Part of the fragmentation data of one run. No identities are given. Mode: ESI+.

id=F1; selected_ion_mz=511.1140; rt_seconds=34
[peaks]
(169.0265,3)
(182.0569,5)
(199.0707,5)
(200.0383,6)
(225.0499,3)
(261.0733,3)
(262.0784,5)
(269.0433,6)
(270.0514,5)
(287.0535,19)
(293.1045,3)
(305.0599,6)
(331.0442,100)
(331.0944,4)
(331.1981,3)
(332.0574,18)
(349.0548,29)
(350.0580,5)
(372.0731,5)

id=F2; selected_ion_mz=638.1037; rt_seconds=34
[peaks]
(160.0603,16)
(161.0692,7)
(189.0182,7)
(231.0549,5)
(260.2919,7)
(293.0983,100)
(294.0982,14)
(295.1084,13)
(300.0175,7)
(346.0192,6)
(349.0176,21)
(349.1353,4)

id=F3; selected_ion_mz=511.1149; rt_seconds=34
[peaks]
(132.0652,5)
(167.0131,3)
(201.0539,3)
(225.0563,12)
(243.0612,8)
(244.0617,4)
(269.0400,10)
(287.0531,14)
(305.0643,21)
(331.0455,100)
(331.9947,5)
(332.0657,5)
(348.8974,4)
(349.0262,7)
(349.0537,15)
(476.0861,3)

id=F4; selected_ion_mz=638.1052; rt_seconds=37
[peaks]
(132.0597,10)
(160.0675,18)
(161.0641,10)
(184.0178,8)
(292.3097,7)
(292.6923,9)
(293.0983,100)
(294.0981,33)
(294.1646,5)
(317.6803,5)
(331.0403,6)
(347.0230,7)
(349.0251,27)
(518.9350,8)

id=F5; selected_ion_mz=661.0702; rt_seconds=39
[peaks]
(115.1203,8)
(186.0077,13)
(240.0812,10)
(243.0805,10)
(293.0996,11)
(302.0070,11)
(308.9635,26)
(315.0769,100)
(316.0919,10)
(331.0399,8)
(332.0781,9)
(350.1154,18)
(359.6508,15)
(367.1455,6)
(411.1491,6)
(413.0334,7)
(574.0026,7)
(587.0326,8)
(593.9167,10)
(631.0076,9)
(658.1514,10)

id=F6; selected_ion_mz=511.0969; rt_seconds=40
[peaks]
(120.0788,6)
(156.0519,7)
(166.0877,12)
(181.0620,5)
(201.0569,4)
(207.0428,7)
(213.0683,5)
(225.0540,12)
(243.0633,10)
(251.0318,5)
(269.0435,4)
(287.0564,14)
(288.0537,6)
(290.0577,4)
(301.9707,5)
(302.0251,6)
(305.0678,9)
(331.0464,100)
(332.0462,20)
(346.0091,7)
(346.0327,6)
(347.9451,6)
(349.0527,31)
(351.0535,3)
(437.0322,4)
(502.0314,4)

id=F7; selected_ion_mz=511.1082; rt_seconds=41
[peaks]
(143.0058,7)
(155.9929,4)
(225.0595,14)
(227.0303,4)
(269.0066,8)
(271.0236,6)
(279.0872,6)
(287.0591,29)
(289.0619,5)
(289.9496,3)
(293.0976,5)
(302.0174,6)
(305.0694,14)
(328.9206,5)
(331.0468,100)
(332.0518,17)
(349.0586,33)
(354.9971,6)
(370.9842,3)
(403.9745,5)
(489.9431,5)

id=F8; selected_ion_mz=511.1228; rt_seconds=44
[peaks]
(163.0504,3)
(169.0263,4)
(179.0123,4)
(181.0671,3)
(188.1783,3)
(199.0762,4)
(207.0452,4)
(251.0326,3)
(261.0885,5)
(271.0542,3)
(287.0530,12)
(294.0997,5)
(302.0095,4)
(305.0652,9)
(309.6786,4)
(331.0450,100)
(332.0463,10)
(349.0618,14)
(350.0573,5)
(351.0711,3)
(368.0011,4)

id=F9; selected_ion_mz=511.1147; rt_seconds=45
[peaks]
(181.0713,6)
(182.0105,7)
(191.8785,7)
(197.0547,5)
(243.0648,14)
(261.0722,6)
(287.0536,29)
(305.0631,7)
(331.0463,100)
(332.0226,9)
(333.0194,3)
(334.0637,6)
(335.0138,6)
(347.0175,6)
(348.9760,3)
(349.0543,52)
(350.0557,16)
(351.0332,7)
(422.9837,5)

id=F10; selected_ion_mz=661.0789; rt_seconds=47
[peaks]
(211.0693,9)
(248.7478,4)
(284.0100,5)
(284.9662,4)
(315.0771,100)
(316.0873,14)
(317.0781,4)
(326.9719,5)
(353.0242,7)
(396.0662,7)
(462.9899,6)
(500.0515,4)
(503.0450,6)
(527.0954,7)
(528.0261,7)
(546.0511,7)
(651.5144,9)
(658.1891,5)
(661.0853,72)

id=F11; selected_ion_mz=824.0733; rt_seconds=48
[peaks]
(203.0520,26)
(203.1401,8)
(204.0482,3)
(294.1019,8)
(315.0804,11)
(331.0403,5)
(478.9835,7)
(538.9787,4)
(588.9597,8)
(622.0144,4)
(644.0087,100)
(645.0030,7)
(647.1053,7)
(749.1496,6)

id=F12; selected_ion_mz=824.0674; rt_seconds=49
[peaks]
(200.1602,4)
(203.0022,5)
(203.0524,92)
(205.0543,7)
(222.0620,8)
(293.0953,7)
(315.0800,12)
(331.0546,6)
(359.0362,5)
(388.0598,9)
(450.9965,8)
(452.9893,10)
(509.0044,5)
(539.0037,9)
(573.0628,10)
(585.0064,9)
(644.0131,100)
(644.9587,5)
(645.0021,12)
(648.2496,5)
(742.0121,4)
(746.9918,6)

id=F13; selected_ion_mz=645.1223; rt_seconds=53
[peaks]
(185.8571,22)
(249.0208,20)
(290.7875,27)
(293.1095,39)
(315.0781,29)
(337.0458,28)
(351.0066,36)
(353.0237,100)
(354.0392,14)
(376.9670,14)
(415.9724,35)
(443.9392,15)
(505.9999,22)
(645.1185,57)

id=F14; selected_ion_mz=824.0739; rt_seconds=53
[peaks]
(160.0597,4)
(203.0528,62)
(204.0589,6)
(315.0737,9)
(644.0106,100)
(645.0151,22)
(646.0127,4)

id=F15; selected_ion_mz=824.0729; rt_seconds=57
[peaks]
(203.0530,71)
(204.0549,10)
(315.0769,3)
(644.0107,100)
(645.0136,23)

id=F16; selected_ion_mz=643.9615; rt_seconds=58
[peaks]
(203.0490,38)
(315.0835,69)
(353.0273,100)
(371.0411,34)
(388.9997,29)
(415.4938,25)
(416.0370,22)
(429.5043,29)
(484.5197,28)
(501.9083,29)
(528.6783,23)
(531.0199,32)
(540.8807,21)
(545.2417,29)
(641.6030,15)

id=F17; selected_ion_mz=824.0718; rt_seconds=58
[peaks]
(203.0525,92)
(204.0546,7)
(315.0810,5)
(449.6627,4)
(644.0118,100)
(645.0178,22)

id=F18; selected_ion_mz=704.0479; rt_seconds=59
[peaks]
(83.0586,8)
(334.9937,4)
(344.9870,13)
(370.9114,8)
(386.9815,8)
(424.9724,5)
(429.0225,8)
(447.4973,10)
(545.0955,5)
(644.0131,100)
(644.0912,5)
(645.0238,25)
(646.0368,7)
(701.0327,7)

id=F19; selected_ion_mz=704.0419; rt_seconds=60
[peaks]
(164.9210,8)
(203.0609,12)
(261.9431,11)
(278.9730,9)
(299.0529,6)
(342.0112,13)
(353.0289,7)
(372.9653,8)
(383.1259,7)
(390.9695,5)
(412.9626,30)
(421.0366,6)
(465.0313,6)
(488.9991,6)
(506.0533,8)
(540.0239,10)
(581.9977,6)
(583.0858,7)
(643.8790,6)
(644.0055,100)
(645.0082,17)
(645.0549,5)
(665.1250,7)
(666.7750,5)
(669.6137,5)
(670.1368,6)
(696.9796,6)

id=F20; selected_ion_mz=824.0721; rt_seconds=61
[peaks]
(203.0527,63)
(204.0549,4)
(205.0678,3)
(644.0102,100)
(645.0175,12)

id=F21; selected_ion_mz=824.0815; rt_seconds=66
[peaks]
(203.0524,31)
(644.0098,100)
(645.0151,11)
(646.0217,4)

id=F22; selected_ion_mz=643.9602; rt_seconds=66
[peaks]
(204.0610,60)
(280.0130,53)
(300.0280,100)
(315.0880,34)
(316.0478,38)
(329.9359,49)
(353.0235,51)
(364.9390,40)
(373.0002,64)
(469.2223,36)
(472.9313,41)
(498.9617,36)
(538.9844,81)
(642.2742,60)

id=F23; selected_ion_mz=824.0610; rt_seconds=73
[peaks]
(188.0735,3)
(203.0535,64)
(204.0540,4)
(205.0955,6)
(460.9293,4)
(478.9818,3)
(483.4165,3)
(622.0165,7)
(643.8478,3)
(644.0107,100)
(645.0107,20)
(645.1181,3)
(645.9963,7)

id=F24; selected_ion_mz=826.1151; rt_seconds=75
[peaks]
(106.1125,3)
(146.0584,4)
(188.0693,7)
(203.0529,61)
(205.0972,21)
(220.0194,3)
(221.0634,4)
(289.9419,4)
(594.9505,3)
(622.0330,63)
(623.0450,4)
(643.9527,5)
(644.0114,100)
(645.0140,22)

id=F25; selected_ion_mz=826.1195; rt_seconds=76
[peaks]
(188.0681,10)
(203.0514,48)
(204.0586,8)
(205.0981,24)
(498.9521,3)
(622.0283,75)
(623.0195,11)
(644.0103,100)
(645.0162,11)
(646.0211,3)
(650.5107,3)

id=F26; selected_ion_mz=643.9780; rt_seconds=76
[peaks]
(146.9889,60)
(205.0999,73)
(260.9065,65)
(309.0728,42)
(331.0448,67)
(338.9716,60)
(396.9660,100)
(412.8154,44)
(447.4750,46)
(454.5130,73)
(468.8515,52)
(519.2159,56)
(588.6097,48)
(627.9467,42)

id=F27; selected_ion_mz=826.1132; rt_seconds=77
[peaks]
(146.0623,6)
(154.9398,3)
(188.0738,8)
(203.0509,43)
(205.0959,14)
(206.0976,5)
(255.2605,3)
(359.0230,4)
(374.9229,3)
(469.1060,3)
(540.0047,4)
(552.4942,3)
(558.0247,3)
(621.9841,9)
(622.0299,100)
(623.0321,8)
(639.0355,3)
(644.0115,97)
(645.0121,22)
(646.0119,6)

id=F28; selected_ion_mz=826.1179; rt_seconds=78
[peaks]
(184.0384,3)
(188.0692,29)
(189.0698,4)
(203.0541,44)
(204.0549,9)
(205.0964,36)
(206.0968,6)
(427.7604,3)
(540.0163,4)
(622.0266,82)
(623.0391,5)
(643.9258,4)
(644.0139,100)
(645.0082,11)

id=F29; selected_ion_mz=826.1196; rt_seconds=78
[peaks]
(130.9394,3)
(188.0680,14)
(203.0521,52)
(205.0953,19)
(469.1131,3)
(621.9465,3)
(622.0283,80)
(622.1927,3)
(623.0399,10)
(624.0420,5)
(644.0116,100)
(645.0134,19)
(646.0034,4)

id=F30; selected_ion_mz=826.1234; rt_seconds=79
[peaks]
(188.0693,19)
(189.0753,3)
(203.0532,67)
(204.0578,4)
(205.0971,28)
(472.9624,3)
(540.0119,6)
(622.0317,100)
(623.0327,24)
(624.0300,4)
(644.0115,90)
(645.0182,16)
(666.0480,3)

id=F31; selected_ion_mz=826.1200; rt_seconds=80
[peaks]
(188.0692,28)
(203.0521,41)
(204.0551,4)
(205.0957,28)
(336.9707,3)
(622.0291,100)
(623.0312,13)
(624.0390,4)
(644.0120,92)
(645.0106,17)

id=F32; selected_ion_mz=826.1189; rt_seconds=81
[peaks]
(188.0696,16)
(189.0760,4)
(203.0536,41)
(204.0528,5)
(205.0966,30)
(206.1018,10)
(447.1382,3)
(622.0306,100)
(623.0358,5)
(624.0335,4)
(643.9522,4)
(644.0134,76)
(645.0150,14)

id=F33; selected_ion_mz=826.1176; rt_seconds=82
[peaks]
(144.0803,3)
(188.0690,18)
(203.0527,44)
(205.0976,20)
(621.9280,4)
(621.9719,3)
(622.0276,100)
(623.0361,21)
(624.0356,5)
(644.0123,51)
(645.0201,6)

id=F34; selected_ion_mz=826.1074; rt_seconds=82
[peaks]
(188.0693,19)
(203.0529,26)
(205.0992,35)
(622.0303,100)
(623.0316,13)
(644.0124,61)
(645.0110,14)

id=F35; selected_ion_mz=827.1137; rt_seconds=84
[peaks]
(188.0707,19)
(203.0520,42)
(204.0558,4)
(205.0991,21)
(206.1095,3)
(249.0605,3)
(477.9819,4)
(558.0148,3)
(621.9682,7)
(622.0293,100)
(623.0342,17)
(624.0259,3)
(644.0107,72)
(645.0177,20)

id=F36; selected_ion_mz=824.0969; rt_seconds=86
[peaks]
(144.0785,4)
(188.0718,9)
(188.9697,4)
(189.0734,4)
(202.2195,3)
(203.0528,52)
(204.0615,8)
(205.0666,4)
(205.0978,17)
(227.0807,3)
(269.9370,4)
(351.9586,4)
(462.8442,3)
(552.9488,3)
(596.4223,4)
(597.9439,4)
(599.9091,4)
(607.9904,4)
(617.0444,5)
(621.8682,4)
(622.0325,65)
(623.0303,6)
(629.0648,3)
(640.9797,4)
(643.1125,3)
(644.0157,100)
(645.0167,21)
(646.0675,4)
(682.8987,3)

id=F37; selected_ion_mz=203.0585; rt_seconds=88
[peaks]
(80.9448,4)
(87.1041,4)
(128.9501,8)
(130.0663,7)
(138.0229,5)
(146.0606,32)
(146.9627,10)
(159.0914,9)
(171.0411,8)
(187.9542,7)
(188.0163,8)
(188.0695,100)
(189.0752,3)

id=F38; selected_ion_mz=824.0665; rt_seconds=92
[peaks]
(140.0658,3)
(203.0514,65)
(206.2340,3)
(644.0089,100)
(645.0117,13)

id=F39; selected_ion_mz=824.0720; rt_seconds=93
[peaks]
(203.0538,43)
(204.0562,4)
(220.9439,4)
(361.2282,3)
(444.8846,3)
(622.0356,6)
(643.9016,4)
(644.0128,100)
(645.0159,13)

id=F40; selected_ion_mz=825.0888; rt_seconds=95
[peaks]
(203.0524,29)
(204.0586,11)
(519.9277,3)
(550.8528,4)
(593.9738,3)
(644.0074,100)
(645.0176,17)
(646.0161,6)
(647.1932,4)

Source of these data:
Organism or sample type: Homo sapiens
MS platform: maXis
Study: DrugMetabolism
Repository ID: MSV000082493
